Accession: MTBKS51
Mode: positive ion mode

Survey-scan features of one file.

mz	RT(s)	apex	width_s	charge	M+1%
101.071	752	4.2e1	74	-	-
154.988	752	3.8e1	3	-	-
556.440	752	3.5e1	3	-	-
184.988	752	7.0e1	23	-	-
182.965	752	5.2e1	8	-	-
468.382	752	3.4e1	4	-	-
600.470	752	3.3e1	22	-	-
149.955	754	5.3e1	24	-	-
366.322	754	3.4e1	6	-	-
154.981	755	4.6e1	5	-	-
440.363	756	5.4e1	7	-	-
556.444	756	5.2e1	18	-	-
335.278	756	3.6e1	5	-	-
528.415	756	5.1e1	4	-	-
424.358	761	3.3e1	3	-	-
141.958	762	4.1e1	12	-	-
600.470	762	3.1e1	8	-	-
512.416	762	4.9e1	14	-	-
182.968	764	5.9e1	4	-	-
440.355	765	4.6e1	2	-	-
115.966	765	4.3e1	35	-	-
279.162	765	5.2e1	24	-	-
498.404	765	3.2e1	6	-	-
468.386	766	4.6e1	10	-	-
468.395	767	4.7e1	4	-	-
182.964	768	5.3e1	5	-	-
394.344	768	3.4e1	5	-	-
205.087	768	3.9e1	23	-	-
380.330	768	3.4e1	5	-	-
454.377	769	4.7e1	3	-	-
184.987	769	7.0e1	7	-	-
141.987	769	3.9e1	13	-	-
223.993	769	3.2e1	7	-	-
158.004	770	6.1e1	54	-	-
440.356	770	4.6e1	9	-	-
182.968	771	8.0e1	5	-	-
335.282	771	3.9e1	15	-	-
141.960	772	4.8e1	7	-	-
149.953	772	4.7e1	7	-	-
572.437	772	3.8e1	5	-	-
366.324	772	3.4e1	9	-	-
380.325	773	3.5e1	4	-	-
498.408	773	3.4e1	9	-	-
468.391	774	4.3e1	8	-	-
408.364	774	3.1e1	8	-	-
512.411	776	5.1e1	12	-	-
424.365	777	3.9e1	16	-	-
556.447	777	3.4e1	6	-	-
410.354	777	5.4e1	9	-	-
424.370	779	4.5e1	4	-	-
335.281	779	4.2e1	8	-	-
125.965	779	3.5e1	9	-	-
143.962	780	4.9e1	24	-	-
528.410	780	4.8e1	13	-	-
141.963	780	4.0e1	4	-	-
454.382	781	4.2e1	5	-	-
223.993	782	4.7e1	9	-	-
572.437	782	3.3e1	6	-	-
141.987	783	3.9e1	12	-	-
396.348	784	5.0e1	4	-	-
498.406	784	3.8e1	5	-	-
440.360	785	6.4e1	16	-	-
424.363	785	4.2e1	3	-	-
165.986	785	3.9e1	20	-	-
153.954	785	3.8e1	15	-	-
141.962	785	3.6e1	5	-	-
658.518	785	3.5e1	10	-	-
394.349	785	3.5e1	5	-	-
572.443	786	3.9e1	3	-	-
151.954	786	3.5e1	37	-	-
528.409	786	4.4e1	2	-	-
570.453	787	3.6e1	12	-	-
149.955	787	5.8e1	40	-	-
366.327	788	3.4e1	3	-	-
149.953	788	5.3e1	5	-	-
143.963	788	4.5e1	12	-	-
526.430	790	3.4e1	10	-	-
186.972	790	5.3e1	7	-	-
184.987	791	8.8e1	22	1	14
379.307	792	3.2e1	9	-	-
396.348	792	4.9e1	17	-	-
141.963	793	4.6e1	6	-	-
526.437	793	3.5e1	4	-	-
113.966	794	4.2e1	43	-	-
182.962	794	6.5e1	5	-	-
158.965	795	5.7e1	19	-	-
149.024	796	3.8e1	8	-	-
482.399	796	3.2e1	4	-	-
410.365	797	6.1e1	22	-	-
440.356	797	5.5e1	9	-	-
422.383	797	3.1e1	8	-	-
658.511	797	3.1e1	9	-	-
102.129	798	3.3e1	12	-	-
103.507	798	3.2e1	76	-	-
424.368	798	5.2e1	8	-	-
112.519	799	3.8e1	23	-	-
572.436	799	3.7e1	5	-	-
408.364	799	3.5e1	13	-	-
154.977	800	5.4e1	6	-	-
366.323	800	3.2e1	4	-	-
165.987	800	3.3e1	8	-	-
570.455	801	4.4e1	3	-	-
153.953	801	3.5e1	10	-	-
102.509	803	5.7e1	179	-	-
149.022	803	3.9e1	6	-	-
526.429	803	4.3e1	8	-	-
112.517	803	3.4e1	3	-	-
115.969	804	3.9e1	7	-	-
141.987	805	4.3e1	7	-	-
140.997	805	5.2e1	49	-	-
484.390	806	5.8e1	9	-	-
468.384	807	3.4e1	5	-	-
141.959	807	3.6e1	4	-	-
182.966	808	7.8e1	3	-	-
158.969	808	4.8e1	4	-	-
182.964	808	8.0e1	9	-	-
422.382	808	3.9e1	4	-	-
401.294	808	3.2e1	7	-	-
403.234	809	6.5e1	7	-	-
115.966	809	4.6e1	17	-	-
468.393	809	4.1e1	6	-	-
149.022	809	3.3e1	4	-	-
702.537	810	5.0e1	9	-	-
526.434	810	4.4e1	8	1	44
425.216	810	3.5e1	8	-	-
436.394	810	3.1e1	3	-	-
658.514	810	4.9e1	11	-	-
335.281	810	3.6e1	5	-	-
498.403	810	3.5e1	10	-	-
408.371	810	3.4e1	9	-	-
158.963	811	3.7e1	4	-	-
572.438	811	3.3e1	4	-	-
528.413	812	4.7e1	16	-	-
424.375	813	5.4e1	6	-	-
396.346	813	5.1e1	9	-	-
100.012	813	3.3e1	84	-	-
153.953	813	3.9e1	10	-	-
165.990	813	3.2e1	16	-	-
614.481	814	5.4e1	7	-	-
570.461	814	4.6e1	9	-	-
151.953	814	4.4e1	21	-	-
440.362	815	5.9e1	29	-	-
526.425	815	5.3e1	5	-	-
141.960	815	3.7e1	6	-	-
394.341	815	3.5e1	8	-	-
452.395	815	3.3e1	4	-	-
746.566	817	5.8e1	5	-	-
156.993	817	3.1e1	14	-	-
182.966	817	8.2e1	9	-	-
438.390	818	4.9e1	7	-	-
425.215	818	4.5e1	6	-	-
434.278	818	3.3e1	6	-	-
498.408	818	3.3e1	10	-	-
835.637	818	3.2e1	4	1	45
403.235	819	1.1e2	10	1	25
329.162	819	6.6e1	9	-	-
570.455	819	5.1e1	7	-	-
425.222	819	4.2e1	4	-	-
614.490	820	5.5e1	39	-	-
528.420	821	5.4e1	5	-	-
149.026	821	3.3e1	13	-	-
410.363	822	7.0e1	11	-	-
113.017	822	5.1e1	64	-	-
512.420	822	4.6e1	10	-	-
572.445	822	3.5e1	5	-	-
440.362	822	6.2e1	7	-	-
454.381	822	4.4e1	4	-	-
747.576	822	3.6e1	11	-	-
878.644	822	3.2e1	8	-	-
184.988	823	1.1e2	31	-	-
424.382	823	7.7e1	13	-	-
658.517	823	7.2e1	8	-	-
436.397	823	4.2e1	4	-	-
158.965	823	4.3e1	11	-	-
703.551	823	3.9e1	6	-	-
158.005	823	3.7e1	4	-	-
454.373	824	4.2e1	20	-	-
422.377	824	4.5e1	21	-	-
153.954	825	4.4e1	8	-	-
512.413	825	3.6e1	6	-	-
115.966	826	4.3e1	15	-	-
408.358	826	3.9e1	6	-	-
280.270	826	3.4e1	5	-	-
184.989	826	1.1e2	6	-	-
141.982	826	7.1e1	5	-	-
156.992	826	3.9e1	27	-	-
165.986	826	3.6e1	5	-	-
658.523	828	7.9e1	3	-	-
482.408	828	5.2e1	12	-	-
878.652	828	3.9e1	6	-	-
141.960	828	3.4e1	11	-	-
335.281	828	4.3e1	18	-	-
513.456	829	4.1e1	4	-	-
412.390	829	3.3e1	25	-	-
165.989	829	3.2e1	5	-	-
482.402	830	4.8e1	4	-	-
434.376	830	3.3e1	6	-	-
834.622	831	5.7e1	9	1	48
747.563	831	4.1e1	6	-	-
556.444	831	3.7e1	20	-	-
153.956	831	4.5e1	11	-	-
450.407	831	3.9e1	6	-	-
158.003	831	3.1e1	3	-	-
791.594	832	3.9e1	12	-	-
440.365	832	6.0e1	10	-	-
468.396	832	5.2e1	6	-	-
436.393	832	4.2e1	10	-	-
186.977	833	7.0e1	16	-	-
149.955	834	6.2e1	19	-	-
482.410	834	5.9e1	3	-	-
498.408	834	4.2e1	6	-	-
462.412	834	3.2e1	4	-	-
790.598	834	7.1e1	26	-	-
747.584	834	4.5e1	6	-	-
476.427	834	3.4e1	7	-	-
529.431	835	3.7e1	8	-	-
140.998	835	6.4e1	29	-	-
366.328	836	4.2e1	4	-	-
280.266	836	3.9e1	4	-	-
465.407	836	3.2e1	7	-	-
570.462	837	9.9e1	16	1	45
424.378	837	7.5e1	10	-	-
454.385	837	5.1e1	6	-	-
659.521	837	4.9e1	15	-	-
448.394	837	3.3e1	10	-	-
165.989	837	4.1e1	20	-	-
703.542	838	5.6e1	12	-	-
335.284	838	4.1e1	3	-	-
144.984	838	3.3e1	6	-	-
556.431	838	3.3e1	3	-	-
746.569	838	9.6e1	38	-	-
496.420	838	4.4e1	8	-	-
426.410	838	4.1e1	6	-	-
464.419	838	3.1e1	4	-	-
182.964	839	9.4e1	30	1	20
115.967	839	4.8e1	20	-	-
422.376	839	4.1e1	5	-	-
616.485	839	3.2e1	8	-	-
452.405	839	5.6e1	9	-	-
454.374	840	4.7e1	4	-	-
834.620	840	4.7e1	6	-	-
570.458	840	1.2e2	4	-	-
436.399	840	5.0e1	4	-	-
702.541	841	1.0e2	48	-	-
527.438	841	3.5e1	8	-	-
394.351	841	3.4e1	11	-	-
529.443	841	3.4e1	5	-	-
141.957	841	3.2e1	5	-	-
410.360	841	6.7e1	19	-	-
145.958	841	3.2e1	14	-	-
464.431	842	3.5e1	13	-	-
834.630	842	4.2e1	7	-	-
498.406	843	4.0e1	7	-	-
703.552	843	4.8e1	4	-	-
158.969	843	3.9e1	5	-	-
448.388	843	3.2e1	4	-	-
476.419	843	3.1e1	4	-	-
571.473	844	4.5e1	4	-	-
340.360	844	3.2e1	7	-	-
584.483	844	3.2e1	8	-	-
496.421	845	4.6e1	5	-	-
512.419	845	4.2e1	14	-	-
153.953	845	3.6e1	11	-	-
186.978	845	6.6e1	7	-	-
448.395	845	3.5e1	21	-	-
408.360	846	5.0e1	6	-	-
151.955	846	3.4e1	5	-	-
791.596	846	3.2e1	11	-	-
615.491	846	5.9e1	8	-	-
659.513	846	5.2e1	9	-	-
396.347	846	4.4e1	4	-	-
422.377	846	4.2e1	11	-	-
450.407	847	4.5e1	11	-	-
483.400	847	3.7e1	4	-	-
556.444	847	3.5e1	8	-	-
616.484	847	3.4e1	6	-	-
482.405	847	8.0e1	7	-	-
628.508	847	3.9e1	5	-	-
672.533	847	3.2e1	12	-	-
571.464	848	5.5e1	6	-	-
529.434	848	3.2e1	6	-	-
439.395	848	3.7e1	8	-	-
377.321	848	3.5e1	5	-	-
526.434	849	1.2e2	50	1	37
484.389	849	7.7e1	43	-	-
408.367	849	5.7e1	21	-	-
498.400	849	4.8e1	8	-	-
487.369	849	3.8e1	8	-	-
542.441	849	3.8e1	18	-	-
103.507	849	3.2e1	26	-	-
223.991	850	7.4e1	58	-	-
462.408	850	3.9e1	13	-	-
600.473	850	3.4e1	17	-	-
528.415	850	6.7e1	34	-	-
335.281	850	3.8e1	9	-	-
584.473	851	3.6e1	16	-	-
747.566	851	4.4e1	18	-	-
394.344	851	3.3e1	4	-	-
113.967	851	3.2e1	26	-	-
438.392	852	1.0e2	92	-	-
356.389	853	5.9e1	11	-	-
448.388	853	3.8e1	6	-	-
366.322	853	3.6e1	6	-	-
284.907	853	3.3e1	4	-	-
465.402	854	4.1e1	3	-	-
426.406	854	4.1e1	7	-	-
436.394	854	3.8e1	7	-	-
151.952	854	4.4e1	33	-	-
703.546	854	4.2e1	25	-	-
410.359	855	7.4e1	15	-	-
496.427	855	5.2e1	12	-	-
483.417	855	4.5e1	15	-	-
439.400	855	3.9e1	6	-	-
661.235	855	9.9e1	11	1	53
678.253	855	5.6e1	7	-	-
478.444	855	4.3e1	9	-	-
102.129	855	3.9e1	51	-	-
529.445	855	3.9e1	4	-	-
394.353	855	3.3e1	4	-	-
452.410	856	9.4e1	19	-	-
144.984	856	3.4e1	14	-	-
716.564	856	3.2e1	7	-	-
556.450	857	4.2e1	11	-	-
158.971	857	3.4e1	5	-	-
143.964	857	7.8e1	7	-	-
659.517	857	4.8e1	16	-	-
512.413	857	4.3e1	4	-	-
716.552	857	3.7e1	6	-	-
149.955	858	6.3e1	65	-	-
443.337	858	4.5e1	20	-	-
465.393	858	3.8e1	3	-	-
484.387	858	8.1e1	11	-	-
476.424	859	4.5e1	15	-	-
628.499	859	3.5e1	14	-	-
440.364	859	7.7e1	5	-	-
141.985	859	7.5e1	32	-	-
466.438	859	5.1e1	7	-	-
450.410	859	4.6e1	2	-	-
496.428	860	5.8e1	6	-	-
445.327	860	3.6e1	10	-	-
394.352	860	3.6e1	6	-	-
542.426	860	3.5e1	4	-	-
584.483	861	4.7e1	3	-	-
571.469	861	4.4e1	6	-	-
408.367	861	6.3e1	12	-	-
153.956	861	3.8e1	16	-	-
540.455	862	5.3e1	3	-	-
512.410	863	4.5e1	3	-	-
450.404	863	5.3e1	5	-	-
498.405	863	5.2e1	10	-	-
468.386	863	4.0e1	2	-	-
426.410	863	3.8e1	9	-	-
584.474	864	3.9e1	5	-	-
377.327	864	3.9e1	4	-	-
475.411	864	3.4e1	6	-	-
154.969	864	3.3e1	5	-	-
141.982	864	6.5e1	4	-	-
454.377	864	5.9e1	5	-	-
462.411	864	4.8e1	9	-	-
464.424	865	6.0e1	13	-	-
243.885	865	5.6e1	15	1	16
158.969	865	3.3e1	6	-	-
465.398	866	4.9e1	7	-	-
115.967	866	4.2e1	33	-	-
490.445	866	3.1e1	6	-	-
482.406	866	1.0e2	14	-	-
468.396	866	4.2e1	5	-	-
510.497	866	3.1e1	3	-	-
443.343	867	4.5e1	6	-	-
529.432	867	4.5e1	4	-	-
485.393	867	3.4e1	5	-	-
492.457	867	3.4e1	6	-	-
466.431	867	6.7e1	10	-	-
410.352	867	6.4e1	4	-	-
453.412	867	4.2e1	9	-	-
528.419	868	6.9e1	18	-	-
490.434	868	3.9e1	2	-	-
144.982	868	3.4e1	4	-	-
440.420	868	5.3e1	8	-	-
488.414	868	3.6e1	4	-	-
223.991	869	7.7e1	18	-	-
476.419	869	4.6e1	5	-	-
335.277	869	4.4e1	7	-	-
141.958	869	3.2e1	8	-	-
427.387	869	5.7e1	11	-	-
478.436	869	5.7e1	7	-	-
335.284	869	5.1e1	5	-	-
527.438	869	4.9e1	17	-	-
616.472	869	3.8e1	4	-	-
512.419	870	4.6e1	4	-	-
439.400	870	3.7e1	10	-	-
452.413	871	1.1e2	46	-	-
482.403	871	9.6e1	5	-	-
466.437	871	6.2e1	5	-	-
450.412	871	5.8e1	9	-	-
113.015	871	5.5e1	4	-	-
165.989	871	3.8e1	16	-	-
504.450	871	3.3e1	5	-	-
702.539	871	6.0e1	11	-	-
496.424	871	5.7e1	3	-	-
